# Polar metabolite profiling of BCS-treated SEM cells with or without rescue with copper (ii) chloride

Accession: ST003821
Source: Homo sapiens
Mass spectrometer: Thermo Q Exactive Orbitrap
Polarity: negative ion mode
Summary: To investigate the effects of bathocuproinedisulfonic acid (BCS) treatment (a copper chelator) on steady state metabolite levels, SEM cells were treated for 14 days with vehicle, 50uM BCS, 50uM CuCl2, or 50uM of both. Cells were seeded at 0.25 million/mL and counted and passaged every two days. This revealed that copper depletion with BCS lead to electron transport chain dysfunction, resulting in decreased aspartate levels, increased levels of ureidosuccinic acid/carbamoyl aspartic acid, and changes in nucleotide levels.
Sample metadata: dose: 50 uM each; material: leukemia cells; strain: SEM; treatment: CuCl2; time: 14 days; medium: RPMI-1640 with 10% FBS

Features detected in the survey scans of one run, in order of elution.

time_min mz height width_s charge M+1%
6.52 236.106 1.5e5 12 - -
6.52 241.217 1.4e5 7 - -
6.52 576.918 1.4e5 13 - -
6.52 244.974 1.3e5 3 - -
6.54 509.014 2.9e5 40 - -
6.54 121.029 1.3e6 41 - -
6.54 154.058 1.2e6 21 - -
6.54 80.780 3.9e5 6 - -
6.54 369.003 3.4e5 50 - -
6.54 185.155 2.0e5 25 - -
6.54 428.934 1.9e5 22 - -
6.54 293.024 1.6e5 6 - -
6.54 111.994 1.6e5 9 - -
6.54 292.964 1.2e5 44 - -
6.54 172.958 1.2e5 9 - -
6.57 129.019 3.8e5 18 - -
6.57 275.028 3.3e5 7 - -
6.57 230.986 2.2e5 38 - -
6.57 80.891 1.3e5 9 - -
6.57 354.013 1.1e5 6 - -
6.57 169.098 1.1e5 9 - -
6.57 408.981 1.1e5 9 - -
6.58 395.167 3.9e5 7 - -
6.58 394.867 1.1e5 7 - -
6.59 128.035 9.1e5 34 - -
6.59 151.981 3.6e5 21 - -
6.59 744.989 2.9e5 44 - -
6.59 152.985 1.9e5 19 - -
6.59 144.111 1.8e5 22 - -
6.61 395.050 2.0e5 9 - -
6.61 248.973 3.6e5 19 - -
6.61 135.971 2.6e5 47 - -
6.61 213.982 2.4e5 15 - -
6.61 277.145 2.1e5 22 - -
6.61 417.950 1.7e5 31 - -
6.61 192.030 1.6e5 13 - -
6.61 135.986 1.6e5 10 - -
6.61 366.971 1.3e5 10 - -
6.61 119.035 1.2e5 10 - -
6.61 130.993 1.2e5 16 - -
6.61 99.008 1.1e5 7 - -
6.63 363.174 1.4e5 16 - -
6.64 458.903 9.9e5 52 - -
6.64 275.027 4.3e5 24 - -
6.64 382.983 2.4e5 18 - -
6.64 362.807 1.9e5 7 - -
6.64 398.803 1.6e5 15 - -
6.64 207.051 1.3e5 15 - -
6.64 150.002 1.3e5 6 - -
6.64 277.944 1.2e5 9 - -
6.64 432.922 1.1e5 9 - -
6.66 394.881 1.9e5 7 - -
6.66 247.011 3.1e5 35 - -
6.66 158.127 1.4e5 12 - -
6.66 185.118 1.2e5 12 - -
6.66 494.970 1.1e5 29 - -
6.69 395.174 4.1e5 9 - -
6.69 112.985 1.9e5 19 - -
6.69 169.087 1.9e5 6 - -
6.69 154.047 1.6e5 31 - -
6.69 116.035 1.6e5 9 - -
6.69 391.181 1.4e5 15 - -
6.69 356.999 1.1e5 19 - -
6.69 418.943 1.0e5 5 - -
6.71 593.978 4.9e5 43 1 36
6.71 198.015 1.3e6 72 1 20
6.71 780.953 9.2e5 42 - -
6.71 394.764 3.0e5 7 - -
6.71 154.003 2.6e5 21 - -
6.71 80.891 2.0e5 9 - -
6.71 170.020 1.9e5 18 - -
6.71 88.004 1.7e5 7 - -
6.71 99.007 1.3e5 25 - -
6.71 157.051 1.3e5 6 - -
6.74 139.998 2.6e5 33 - -
6.74 260.981 1.7e5 21 - -
6.74 113.024 1.5e5 6 - -
6.76 121.029 1.3e6 15 - -
6.76 199.022 2.5e5 33 - -
6.76 84.444 2.0e5 10 - -
6.76 163.077 1.8e5 9 - -
6.76 137.036 1.8e5 30 - -
6.76 154.995 1.7e5 10 - -
6.78 270.042 5.9e5 43 - -
6.78 363.041 3.9e5 27 - -
6.78 395.050 1.6e5 6 - -
6.79 561.989 4.5e5 29 1 24
6.79 203.017 3.2e5 37 - -
6.79 290.013 2.5e5 15 - -
6.79 153.990 2.3e5 12 - -
6.79 426.992 2.0e5 24 - -
6.79 105.019 1.7e5 7 - -
6.79 85.029 1.3e5 9 - -
6.79 262.014 1.2e5 24 - -
6.79 329.052 1.1e5 9 - -
6.79 305.052 1.1e5 4 - -
6.79 201.982 1.1e5 7 - -
6.81 460.900 5.3e5 37 1 20
6.81 288.917 2.6e5 34 - -
6.81 117.034 2.6e5 25 - -
6.81 338.016 2.3e5 22 - -
6.81 106.996 2.3e5 30 - -
6.81 802.934 2.2e5 19 - -
6.81 350.004 2.1e5 74 - -
6.81 153.991 2.0e5 7 - -
6.81 90.750 1.8e5 37 - -
6.81 244.007 1.7e5 18 - -
6.81 180.989 1.5e5 18 - -
6.81 145.051 1.5e5 7 - -
6.81 137.024 1.4e5 19 - -
6.81 231.051 1.1e5 6 - -
6.81 198.060 1.0e5 12 - -
6.83 518.947 1.1e5 19 - -
6.84 395.170 3.0e5 12 - -
6.84 213.041 2.4e5 25 - -
6.84 161.036 2.0e5 41 - -
6.84 118.005 1.4e5 6 - -
6.84 87.885 1.1e5 7 - -
6.86 274.988 3.1e5 28 - -
6.86 275.044 2.8e5 36 - -
6.86 311.995 1.3e5 27 - -
6.86 394.881 1.1e5 6 - -
6.86 126.986 1.2e6 55 - -
6.86 781.955 3.6e5 36 - -
6.86 122.001 3.0e5 21 - -
6.86 154.996 2.8e5 9 - -
6.86 568.983 2.7e5 37 - -
6.86 95.014 1.7e5 33 - -
6.86 153.946 1.7e5 25 - -
6.86 459.905 1.6e5 30 - -
6.86 366.970 1.4e5 12 - -
6.86 250.145 1.3e5 16 - -
6.86 157.050 1.1e5 6 - -
6.89 204.013 2.9e5 22 - -
6.89 362.809 2.6e5 21 - -
6.89 220.008 2.5e5 21 - -
6.89 731.002 2.5e5 25 - -
6.89 156.002 1.9e5 12 - -
6.89 249.010 1.9e5 18 - -
6.89 159.015 1.5e5 21 - -
6.89 156.996 1.4e5 12 - -
6.89 393.983 1.2e5 15 - -
6.91 246.023 1.1e6 38 - -
6.91 320.007 2.3e5 12 - -
6.91 80.780 1.1e6 31 - -
6.91 123.009 5.4e5 36 - -
6.91 136.040 2.0e5 9 - -
6.91 218.028 1.7e5 30 - -
6.91 119.035 1.2e5 9 - -
6.91 352.971 1.1e5 19 - -
6.93 288.034 3.1e5 16 - -
6.93 395.049 1.2e5 9 - -
6.94 187.022 1.6e6 39 - -
6.94 319.003 1.3e6 37 - -
6.94 425.989 1.2e6 29 - -
6.94 316.040 1.1e6 31 - -
6.94 261.010 9.0e5 34 - -
6.94 233.015 4.5e5 22 - -
6.94 749.984 3.5e5 21 1 55
6.94 274.005 3.3e5 7 - -
6.94 80.891 3.2e5 7 - -
6.94 462.919 2.5e5 8 - -
6.94 349.014 2.3e5 26 - -
6.94 271.035 2.0e5 21 - -
6.94 699.022 1.9e5 28 - -
6.94 154.963 1.5e5 7 - -
6.94 458.981 1.2e5 28 - -
6.94 546.010 1.1e5 15 - -
6.96 154.981 4.8e5 43 - -
6.96 248.002 3.0e5 12 - -
6.96 214.010 2.3e5 46 - -
6.96 400.949 2.0e5 22 - -
6.96 171.066 1.3e5 7 - -
6.96 186.014 1.2e5 7 - -
6.99 748.981 8.9e5 27 - -
6.99 278.012 4.7e5 31 - -
6.99 216.030 3.4e5 33 - -
6.99 715.016 2.2e5 24 - -
6.99 166.015 1.9e5 22 - -
6.99 199.018 1.8e5 7 - -
6.99 544.944 1.2e5 15 - -
6.99 163.077 1.2e5 7 - -
7.01 233.155 1.7e5 19 - -
7.01 384.975 9.4e5 31 - -
7.01 274.998 5.7e5 37 - -
7.01 218.024 5.5e5 39 - -
7.01 770.962 2.7e5 21 - -
7.01 274.892 2.3e5 34 - -
7.01 188.026 2.1e5 27 - -
7.01 802.933 1.6e5 10 - -
7.01 154.995 1.5e5 9 - -
7.01 330.980 1.3e5 28 - -
7.01 199.023 1.2e5 6 - -
7.03 293.024 2.2e5 30 - -
7.04 270.101 3.6e5 27 - -
7.04 440.970 2.2e5 31 - -
7.04 762.971 1.9e5 10 - -
7.04 444.982 1.0e5 12 - -
7.06 385.979 1.5e5 28 - -
7.06 182.989 3.4e5 39 - -
7.06 574.082 1.5e5 32 - -
7.08 527.024 3.3e5 9 - -
7.09 201.026 6.8e5 19 - -
7.09 219.016 2.0e5 25 - -
7.09 558.993 1.9e5 9 - -
7.10 560.990 1.4e5 9 - -
7.11 511.030 1.1e6 6 1 27
7.11 275.058 8.1e5 7 - -
7.11 750.979 7.5e5 7 - -
7.11 555.021 6.5e5 8 1 32
7.11 173.001 6.4e5 7 - -
7.11 145.014 4.6e5 13 - -
7.11 329.033 4.4e5 7 - -
7.11 116.035 4.0e5 12 - -
7.11 782.950 3.5e5 15 - -
7.11 291.008 2.6e5 8 - -
7.11 201.113 2.6e5 15 - -
7.11 108.003 2.2e5 19 - -
7.11 156.001 2.0e5 7 - -
7.11 251.004 1.8e5 7 - -
7.11 627.021 1.8e5 7 - -
7.11 313.056 1.5e5 13 - -
7.11 177.092 1.2e5 6 - -
7.13 637.075 1.8e5 6 - -
7.13 605.036 1.8e6 6 1 23
7.13 99.009 1.4e6 4 - -
7.13 752.977 7.8e5 7 1 44
7.13 319.048 6.5e5 7 - -
7.13 434.128 4.5e5 10 - -
7.13 154.996 3.3e5 7 - -
7.13 114.020 3.2e5 9 - -
7.13 347.062 3.1e5 8 - -
7.13 376.984 2.8e5 7 - -
7.13 294.055 2.5e5 7 - -
7.13 398.965 2.5e5 3 - -
7.13 88.004 2.3e5 9 - -
7.13 317.043 2.0e5 9 - -
7.13 349.078 1.9e5 21 - -
7.13 242.067 1.7e5 7 - -
7.13 355.067 1.6e5 12 - -
7.13 625.062 1.6e5 4 - -
7.13 302.057 1.4e5 6 - -
7.15 392.008 1.2e6 8 1 22
7.15 525.008 7.2e5 6 1 26
7.15 303.053 5.8e5 7 - -
7.15 368.984 4.6e5 8 - -
7.15 343.067 2.6e5 13 - -
7.15 229.083 1.9e5 11 - -
7.15 576.081 1.3e5 7 - -
7.15 413.053 1.2e5 6 - -
7.16 117.019 1.4e6 12 - -
7.16 289.037 1.3e6 4 - -
7.16 231.051 1.3e6 12 - -
7.16 163.025 1.2e6 12 - -
7.16 201.041 1.1e6 10 - -
7.16 277.057 1.1e6 10 - -
7.16 288.975 9.3e5 7 - -
7.16 247.027 8.8e5 6 - -
7.16 317.032 8.6e5 4 - -
7.16 153.067 8.4e5 9 - -
7.16 247.063 8.3e5 7 - -
7.16 189.041 7.2e5 12 - -
7.16 171.030 7.0e5 10 - -
7.16 83.014 6.9e5 12 - -
7.16 158.014 6.6e5 6 - -
7.16 202.040 5.7e5 6 - -
7.16 221.067 5.1e5 6 - -
7.16 299.041 5.1e5 13 1 17
7.16 177.041 5.0e5 10 - -
7.16 91.249 5.0e5 9 - -
7.16 122.007 4.8e5 9 - -
7.16 207.051 4.7e5 13 - -
7.16 165.067 4.6e5 9 - -
7.16 120.038 4.5e5 6 - -
7.16 153.019 4.2e5 10 - -
7.16 386.973 4.0e5 9 - -
7.16 315.072 3.3e5 9 - -
7.16 134.049 2.9e5 9 - -
7.16 378.988 2.9e5 7 - -
7.16 337.022 2.8e5 52 - -
7.16 557.020 2.8e5 7 - -
7.16 265.056 2.7e5 5 - -
7.16 274.061 2.7e5 4 - -
7.16 283.046 2.5e5 11 - -
7.16 516.995 2.4e5 6 - -
7.16 193.035 2.4e5 12 - -
7.16 397.059 2.1e5 6 - -
7.16 431.064 1.9e5 6 - -
7.16 368.402 1.9e5 7 - -
7.16 333.064 1.8e5 6 - -
7.16 245.067 1.7e5 6 - -
7.16 353.053 1.7e5 6 - -
7.16 453.008 1.6e5 6 - -
7.16 419.064 1.6e5 7 - -
7.16 441.048 1.6e5 7 - -
7.16 338.975 1.5e5 6 - -
7.16 315.036 1.5e5 21 - -
7.16 333.047 1.5e5 12 - -
7.16 377.054 1.5e5 9 - -
7.16 345.027 1.4e5 9 - -
7.16 327.073 1.4e5 6 - -
7.16 246.067 1.3e5 3 - -
7.16 488.991 1.2e5 6 - -
7.18 607.034 1.9e6 7 1 36
7.18 415.052 1.3e6 8 1 17
7.18 359.062 1.1e6 13 1 21
7.18 381.970 8.5e5 9 - -
7.18 273.061 5.2e5 8 - -
7.18 341.052 1.7e5 33 - -
7.18 329.052 2.1e6 10 1 16
7.18 317.052 2.0e6 9 1 13
7.18 241.021 1.8e6 7 - -
7.18 169.051 1.6e6 9 - -
7.18 275.041 1.5e6 10 1 11
7.18 121.029 1.4e6 73 - -
7.18 150.002 1.3e6 9 - -
7.18 205.035 1.1e6 10 - -
7.18 217.035 1.1e6 10 - -
7.18 199.025 1.1e6 10 - -
7.18 291.036 1.0e6 7 - -
7.18 287.041 9.8e5 15 1 25
7.18 289.056 8.5e5 13 1 19
7.18 247.046 8.0e5 13 - -
7.18 292.011 7.9e5 6 - -
7.18 153.056 7.3e5 9 - -
7.18 245.030 7.2e5 9 - -
7.18 359.986 6.9e5 6 - -
7.18 187.025 6.8e5 15 - -
7.18 137.024 6.5e5 9 - -
7.18 301.057 6.4e5 9 - -
7.18 257.011 5.8e5 6 - -
7.18 125.024 5.7e5 10 - -
7.18 175.025 5.5e5 13 - -
7.18 71.014 5.4e5 10 - -
7.18 331.068 5.3e5 16 - -
7.18 263.997 5.2e5 8 - -
7.18 167.035 5.2e5 10 - -
7.18 142.015 5.0e5 7 - -
7.18 377.073 5.0e5 11 - -
7.18 271.046 4.7e5 12 - -
7.18 215.056 4.7e5 10 - -
7.18 369.063 4.6e5 4 - -
7.18 389.073 4.4e5 12 - -
7.18 73.029 4.3e5 16 - -
7.18 243.051 4.2e5 9 - -
7.18 347.043 4.0e5 6 - -
7.18 123.045 3.9e5 9 - -
7.18 235.046 3.8e5 9 - -
7.18 155.046 3.8e5 13 - -
7.18 303.072 3.6e5 7 - -
7.18 297.025 3.6e5 7 - -
7.18 595.975 3.1e5 6 - -
7.18 139.040 3.1e5 12 - -
7.18 331.012 3.0e5 6 - -
7.18 371.062 3.0e5 19 - -
7.18 273.073 2.9e5 8 - -
7.18 237.062 2.9e5 12 - -
7.18 373.022 2.8e5 4 - -
7.18 401.073 2.6e5 7 - -
7.18 340.991 2.5e5 7 - -
7.18 152.035 2.5e5 6 - -
7.18 343.012 2.5e5 5 - -
7.18 98.025 2.4e5 52 - -
7.18 534.993 2.4e5 6 - -
7.18 345.064 2.4e5 4 - -
7.18 248.021 2.3e5 8 - -
7.18 285.025 2.2e5 15 - -
7.18 557.985 2.2e5 7 - -
7.18 127.040 2.1e5 27 - -
7.18 373.078 2.1e5 14 - -
7.18 309.083 2.0e5 10 - -
7.18 183.030 2.0e5 16 - -
7.18 361.079 2.0e5 16 - -
7.18 325.038 2.0e5 6 - -
7.18 472.019 1.8e5 7 - -
7.18 490.905 1.8e5 6 - -
7.18 407.084 1.7e5 9 - -
7.18 228.051 1.6e5 3 - -
7.18 285.061 1.6e5 10 - -
7.18 359.043 1.4e5 6 - -
7.18 452.041 1.2e5 7 - -
7.20 259.046 1.7e6 16 - -
7.20 323.062 1.5e6 9 1 18
7.20 403.052 5.6e5 8 - -
7.20 257.030 4.9e5 13 - -
7.20 629.018 3.9e5 6 1 27
7.20 253.035 2.1e5 13 - -
7.20 261.025 1.4e5 9 - -
7.20 615.023 1.2e5 6 - -
7.21 116.072 1.6e6 10 - -
7.21 120.070 1.1e6 6 - -
7.21 152.996 1.1e6 9 - -
7.21 173.015 6.1e5 12 - -
7.21 213.041 5.5e5 16 - -
7.21 85.029 4.8e5 15 - -
7.21 319.067 4.0e5 9 - -
7.21 135.045 3.8e5 10 - -
7.21 333.083 3.6e5 10 - -
7.21 262.065 3.4e5 8 - -
7.21 311.041 3.0e5 12 - -
